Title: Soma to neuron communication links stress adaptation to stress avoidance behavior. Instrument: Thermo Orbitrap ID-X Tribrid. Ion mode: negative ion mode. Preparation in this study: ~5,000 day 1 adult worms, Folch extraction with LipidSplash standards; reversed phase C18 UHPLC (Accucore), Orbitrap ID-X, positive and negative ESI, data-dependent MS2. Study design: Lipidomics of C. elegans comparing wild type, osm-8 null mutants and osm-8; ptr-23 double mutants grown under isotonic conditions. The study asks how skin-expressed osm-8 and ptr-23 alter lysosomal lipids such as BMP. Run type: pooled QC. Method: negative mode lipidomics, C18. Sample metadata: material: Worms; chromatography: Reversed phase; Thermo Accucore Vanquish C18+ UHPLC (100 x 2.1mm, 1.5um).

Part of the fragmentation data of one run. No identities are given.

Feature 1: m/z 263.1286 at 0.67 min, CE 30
59.0139 <92> / 87.0452 <52> / 88.0863 <38> / 116.0506 <46> / 193.1236 <100> / 243.2254 <44> / 263.1308 <51>

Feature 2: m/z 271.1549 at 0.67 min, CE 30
59.0139 <100> / 271.1573 <35>

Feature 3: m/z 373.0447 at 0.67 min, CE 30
59.0141 <35> / 61.9884 <12> / 225.0089 <26> / 357.0140 <100>

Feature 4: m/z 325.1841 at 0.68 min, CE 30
59.0139 <62> / 61.9883 <37> / 281.1759 <33> / 281.2126 <28> / 325.1849 <100>

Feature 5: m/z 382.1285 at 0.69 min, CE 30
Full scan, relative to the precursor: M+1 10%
61.9883 <100> / 160.8427 <9> / 233.9082 <13> / 248.2690 <6>

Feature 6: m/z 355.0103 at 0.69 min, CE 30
59.0138 <47> / 61.9882 <47> / 225.0094 <30> / 228.2617 <26> / 277.1240 <100> / 299.0271 <38> / 301.0239 <46>

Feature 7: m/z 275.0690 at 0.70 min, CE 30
57.6227 <29> / 59.0140 <100> / 59.8399 <29> / 220.4820 <28>

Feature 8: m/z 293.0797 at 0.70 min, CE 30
59.0138 <100> / 92.9284 <72> / 119.9471 <81> / 244.0091 <83>

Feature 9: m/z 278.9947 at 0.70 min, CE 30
59.0139 <100> / 89.0655 <74> / 115.0405 <91> / 140.0482 <90> / 221.0801 <92>

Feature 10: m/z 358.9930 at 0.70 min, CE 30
59.0138 <100> / 61.9883 <49> / 99.0459 <25> / 313.0207 <19> / 336.1781 <18> / 358.9941 <66>

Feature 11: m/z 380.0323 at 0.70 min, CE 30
61.9882 <100> / 135.9597 <9> / 319.2162 <8> / 338.0234 <8>

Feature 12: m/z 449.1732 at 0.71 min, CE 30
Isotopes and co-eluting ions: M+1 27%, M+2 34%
59.0138 <58> / 61.9885 <100> / 68.7480 <35>

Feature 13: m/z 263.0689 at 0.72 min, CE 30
59.0139 <96> / 68.0737 <38> / 74.9719 <36> / 87.0449 <46> / 178.8139 <36> / 193.1240 <100> / 201.1685 <37> / 219.1415 <41>

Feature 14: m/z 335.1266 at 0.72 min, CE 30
61.9883 <100> / 68.0493 <38> / 93.0575 <42> / 235.9414 <44>

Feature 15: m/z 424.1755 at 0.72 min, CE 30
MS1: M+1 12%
55.0057 <21> / 60.0092 <19> / 61.9883 <100> / 119.9472 <27>

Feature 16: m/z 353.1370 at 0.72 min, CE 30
59.0137 <87> / 90.6286 <44> / 91.2308 <46> / 132.7073 <42> / 299.0270 <100>

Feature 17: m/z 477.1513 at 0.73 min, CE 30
59.0140 <100> / 61.9885 <31> / 97.0663 <46> / 113.0607 <37> / 115.0397 <44> / 120.1585 <32> / 136.0400 <62>

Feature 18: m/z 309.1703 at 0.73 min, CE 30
59.0139 <100> / 111.0745 <72> / 309.1748 <73>

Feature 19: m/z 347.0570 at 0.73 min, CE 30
59.0138 <100> / 97.1108 <16> / 98.6257 <15> / 106.4878 <15> / 177.9097 <13>

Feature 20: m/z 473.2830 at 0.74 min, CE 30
59.0138 <100> / 473.2823 <4>

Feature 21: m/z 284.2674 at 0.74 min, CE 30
59.0138 <63> / 161.8190 <8> / 185.9059 <9> / 280.8338 <8> / 284.2673 <100>

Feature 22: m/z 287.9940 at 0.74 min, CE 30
59.0138 <100> / 60.0629 <14> / 80.9085 <12> / 118.0292 <11> / 214.1505 <13>

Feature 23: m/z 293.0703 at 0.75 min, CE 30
59.0140 <19> / 125.7648 <11> / 293.0699 <100>

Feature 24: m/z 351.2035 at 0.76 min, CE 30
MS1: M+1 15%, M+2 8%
59.0138 <6> / 75.5783 <4> / 100.4398 <4> / 101.1726 <4> / 111.6191 <3> / 160.6805 <3> / 351.2040 <100>

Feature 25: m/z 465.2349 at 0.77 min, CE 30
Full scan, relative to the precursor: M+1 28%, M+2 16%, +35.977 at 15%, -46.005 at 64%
221.0817 <28> / 249.9839 <11> / 333.1948 <26> / 465.2333 <100>

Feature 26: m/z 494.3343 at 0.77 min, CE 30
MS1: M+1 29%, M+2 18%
54.2333 <12> / 58.6289 <10> / 58.7435 <9> / 80.7132 <10> / 87.2733 <10> / 99.7855 <9> / 120.6741 <9> / 164.5385 <9> / 253.2617 <11> / 272.0528 <10> / 494.3343 <100>

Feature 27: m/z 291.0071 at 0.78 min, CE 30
59.0138 <100> / 60.0589 <23> / 95.9362 <22> / 127.0013 <39> / 141.0168 <28> / 169.2036 <21> / 247.0886 <40> / 273.2954 <21>

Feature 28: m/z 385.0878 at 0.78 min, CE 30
50.2911 <15> / 59.0138 <61> / 66.3847 <14> / 70.7155 <15> / 119.7507 <16> / 176.2748 <13> / 187.4338 <15> / 187.4848 <14> / 221.0823 <100>

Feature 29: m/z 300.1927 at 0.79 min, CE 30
59.0139 <61> / 61.9886 <15> / 98.9417 <13> / 270.9105 <17> / 282.9930 <32> / 283.9951 <100> / 284.9939 <53>

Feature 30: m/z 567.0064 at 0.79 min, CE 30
108.7165 <44> / 112.6952 <40> / 128.2459 <37> / 141.0169 <100> / 287.6721 <43> / 326.8838 <41>

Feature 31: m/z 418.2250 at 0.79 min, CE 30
59.0138 <100> / 74.5810 <32> / 96.6252 <40> / 127.5399 <35> / 131.9792 <38> / 170.4958 <33> / 321.9849 <33>

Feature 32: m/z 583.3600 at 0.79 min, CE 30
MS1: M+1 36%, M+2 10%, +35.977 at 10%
99.0086 <100> / 207.1258 <3> / 221.0822 <14>

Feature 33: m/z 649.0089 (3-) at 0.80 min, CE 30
540.6477 <100>

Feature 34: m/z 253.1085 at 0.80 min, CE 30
57.9875 <8> / 105.0828 <8> / 171.1031 <37> / 209.1546 <100>

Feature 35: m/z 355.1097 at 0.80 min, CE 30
53.8412 <29> / 56.3622 <25> / 59.0139 <100> / 65.2882 <31> / 65.8692 <28> / 102.1673 <35> / 130.9354 <28>

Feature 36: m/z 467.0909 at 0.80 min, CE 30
59.0138 <56> / 140.8313 <37> / 221.0837 <100> / 245.1094 <77> / 271.7975 <36> / 272.9301 <37> / 427.6794 <40>

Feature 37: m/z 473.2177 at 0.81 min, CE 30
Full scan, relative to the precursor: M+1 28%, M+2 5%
59.0139 <100>

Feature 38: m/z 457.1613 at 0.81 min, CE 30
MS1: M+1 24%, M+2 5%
59.0138 <18> / 92.0507 <3> / 136.0403 <100>

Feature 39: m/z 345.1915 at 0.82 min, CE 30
52.9558 <9> / 57.0347 <8> / 59.0138 <100> / 87.0090 <11>

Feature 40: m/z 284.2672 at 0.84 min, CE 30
57.0348 <10> / 59.0138 <100> / 142.0446 <8> / 284.2666 <86>

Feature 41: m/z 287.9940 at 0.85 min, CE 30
56.9748 <6> / 59.0137 <100> / 254.3098 <6>

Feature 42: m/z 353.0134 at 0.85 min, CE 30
59.0137 <73> / 82.0000 <60> / 299.0257 <100> / 338.3971 <58>

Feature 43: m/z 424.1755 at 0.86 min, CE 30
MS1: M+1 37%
61.9882 <100> / 94.0688 <7> / 293.7989 <7> / 344.7141 <8>

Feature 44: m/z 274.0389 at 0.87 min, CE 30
59.0138 <23> / 166.8660 <6> / 274.0385 <100>

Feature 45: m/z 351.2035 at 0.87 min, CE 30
59.0139 <100> / 76.4588 <66> / 130.2464 <60> / 351.2085 <76>

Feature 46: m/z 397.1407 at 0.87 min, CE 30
53.9389 <17> / 59.0140 <39> / 136.0402 <100> / 140.9535 <15> / 214.0590 <17> / 277.1242 <30> / 352.4190 <18>

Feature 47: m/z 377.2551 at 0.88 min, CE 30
59.0137 <17> / 157.1364 <8> / 284.9738 <80> / 358.9925 <100> / 377.2578 <17>

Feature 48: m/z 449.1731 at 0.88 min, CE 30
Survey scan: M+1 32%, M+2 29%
59.0140 <77> / 66.0241 <52> / 66.9851 <47> / 87.0089 <100> / 117.1150 <57> / 126.9224 <52> / 258.1918 <64>

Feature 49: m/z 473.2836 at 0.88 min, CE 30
59.0139 <100> / 473.2848 <3>

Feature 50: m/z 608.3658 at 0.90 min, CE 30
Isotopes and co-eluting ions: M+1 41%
78.0316 <14> / 93.1171 <13> / 461.2239 <12> / 608.3670 <100>

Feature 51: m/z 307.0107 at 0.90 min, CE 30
59.0137 <62> / 111.9236 <25> / 137.8748 <23> / 225.0078 <100>

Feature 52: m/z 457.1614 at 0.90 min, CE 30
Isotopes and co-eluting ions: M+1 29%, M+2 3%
61.9884 <100> / 74.9923 <27> / 92.2169 <26> / 216.4710 <25> / 351.5510 <28>

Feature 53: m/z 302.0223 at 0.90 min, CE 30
59.0140 <87> / 207.1011 <17> / 283.9959 <19> / 285.9941 <34> / 302.0229 <100>

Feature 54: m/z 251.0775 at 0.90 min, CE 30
78.9374 <40> / 219.0522 <100> / 251.0763 <63>

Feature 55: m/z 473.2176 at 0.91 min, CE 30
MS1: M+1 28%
59.0139 <100>

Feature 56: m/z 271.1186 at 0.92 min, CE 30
59.0140 <96> / 61.0491 <30> / 87.0085 <35> / 141.0558 <43> / 146.1743 <32> / 157.9171 <30> / 271.1215 <100>

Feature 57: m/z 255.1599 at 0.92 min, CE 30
87.0084 <62> / 255.1604 <100>

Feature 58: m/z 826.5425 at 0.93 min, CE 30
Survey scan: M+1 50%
126.5819 <94> / 208.2371 <88> / 653.2861 <100>

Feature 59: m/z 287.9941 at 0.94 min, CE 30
59.0138 <100> / 94.1258 <6> / 131.9634 <7> / 227.9738 <13>

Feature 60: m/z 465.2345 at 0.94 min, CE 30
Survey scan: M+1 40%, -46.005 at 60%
59.0138 <12> / 61.9883 <13> / 87.0090 <11> / 230.9924 <9> / 465.2357 <100>

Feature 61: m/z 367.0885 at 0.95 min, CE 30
59.0138 <18> / 301.1009 <8> / 351.0573 <12> / 367.0888 <100>

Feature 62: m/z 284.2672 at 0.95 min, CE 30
59.0137 <100> / 92.1173 <9> / 225.0090 <14> / 284.2673 <100>

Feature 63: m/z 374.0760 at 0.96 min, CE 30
57.0715 <3> / 59.0139 <6> / 61.9883 <30> / 150.9895 <3> / 223.0562 <3> / 225.0086 <10> / 226.0086 <16> / 298.8448 <3> / 357.0152 <8> / 358.0146 <100> / 359.0096 <6>

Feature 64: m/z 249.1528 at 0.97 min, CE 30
79.9576 <100> / 119.8586 <91> / 210.9349 <94> / 249.1507 <90>

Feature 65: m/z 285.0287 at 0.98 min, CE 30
57.9358 <14> / 59.0138 <100> / 107.1366 <13> / 241.2173 <20>

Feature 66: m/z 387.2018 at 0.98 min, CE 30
59.0139 <100> / 87.0090 <21> / 177.1822 <17> / 387.2051 <52>

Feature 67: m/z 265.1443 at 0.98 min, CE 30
58.9255 <1> / 59.0138 <2> / 96.9601 <13> / 265.1479 <100>

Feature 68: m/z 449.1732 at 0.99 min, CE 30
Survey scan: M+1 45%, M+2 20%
59.0138 <100> / 83.0546 <69> / 87.0090 <93> / 113.1085 <68>

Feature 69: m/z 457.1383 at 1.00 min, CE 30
59.0140 <96> / 87.0091 <88> / 92.1091 <36> / 127.0406 <39> / 136.0405 <89> / 145.0509 <100> / 217.0055 <35> / 226.9987 <34> / 272.7652 <37> / 367.7950 <35>

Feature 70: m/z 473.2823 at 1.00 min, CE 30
59.0139 <100> / 473.2815 <2>

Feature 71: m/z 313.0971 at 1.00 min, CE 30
59.0138 <100> / 73.9950 <14> / 79.9575 <45> / 111.9833 <14> / 143.9011 <70> / 295.0702 <43> / 313.0963 <23>

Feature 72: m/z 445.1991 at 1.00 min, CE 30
53.9534 <9> / 59.0138 <100> / 149.0609 <20> / 223.1333 <16> / 226.2805 <9> / 284.9746 <25> / 353.0376 <13> / 355.1671 <22> / 360.8343 <9> / 365.0154 <10> / 385.1807 <13> / 427.0544 <48>

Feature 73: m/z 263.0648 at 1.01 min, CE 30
59.0136 <32> / 110.0721 <20> / 113.0120 <19> / 116.0505 <70> / 152.0481 <27> / 181.8171 <24> / 263.0641 <100>

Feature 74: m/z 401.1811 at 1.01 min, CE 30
52.6097 <11> / 59.0138 <100> / 101.3946 <14> / 172.4928 <10> / 185.6728 <12> / 381.0994 <11>
